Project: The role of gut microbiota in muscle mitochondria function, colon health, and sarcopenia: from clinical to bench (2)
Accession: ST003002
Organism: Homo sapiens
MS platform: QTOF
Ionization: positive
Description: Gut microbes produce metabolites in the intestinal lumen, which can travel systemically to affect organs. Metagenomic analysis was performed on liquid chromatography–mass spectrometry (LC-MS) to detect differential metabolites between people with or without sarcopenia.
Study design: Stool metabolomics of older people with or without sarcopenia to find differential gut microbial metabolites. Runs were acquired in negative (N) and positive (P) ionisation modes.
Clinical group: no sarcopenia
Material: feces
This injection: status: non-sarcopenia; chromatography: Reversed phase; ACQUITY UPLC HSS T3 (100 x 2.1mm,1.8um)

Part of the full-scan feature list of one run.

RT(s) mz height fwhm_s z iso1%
124 142.087 3.2e2 3 - -
124 391.207 6.3e2 4 - -
124 299.169 4.0e2 2 - -
125 266.113 6.3e2 3 - -
125 166.086 4.5e2 6 - -
125 614.227 3.6e2 4 - -
125 144.102 1.1e3 3 - -
125 126.092 5.5e2 2 - -
125 137.060 5.3e2 8 - -
125 293.185 4.3e2 3 - -
125 143.019 3.8e2 16 - -
125 81.017 3.7e2 10 - -
126 382.150 1.0e3 3 - -
126 251.090 3.7e2 2 - -
126 387.126 3.3e2 3 - -
126 331.949 3.2e2 5 - -
126 272.937 2.8e2 8 - -
126 355.099 1.0e3 4 - -
126 229.155 6.9e2 15 - -
126 319.129 4.4e2 6 - -
126 118.086 3.8e2 5 - -
126 153.055 3.8e2 5 - -
126 179.070 3.5e2 6 - -
126 136.076 3.5e2 2 - -
126 234.124 2.9e2 4 - -
127 350.145 9.2e2 3 - -
127 295.165 9.0e2 4 - -
127 192.101 5.6e2 3 - -
127 68.995 6.8e2 76 - -
127 475.109 3.4e2 3 - -
128 395.156 9.5e2 3 - -
128 273.192 5.4e2 3 - -
128 617.166 4.4e2 27 - -
128 325.176 4.2e2 3 - -
128 91.015 4.0e2 11 - -
128 69.516 3.0e2 6 - -
128 306.181 2.5e2 3 - -
128 254.110 9.1e2 3 - -
129 341.207 6.7e2 3 - -
129 253.071 5.2e2 10 - -
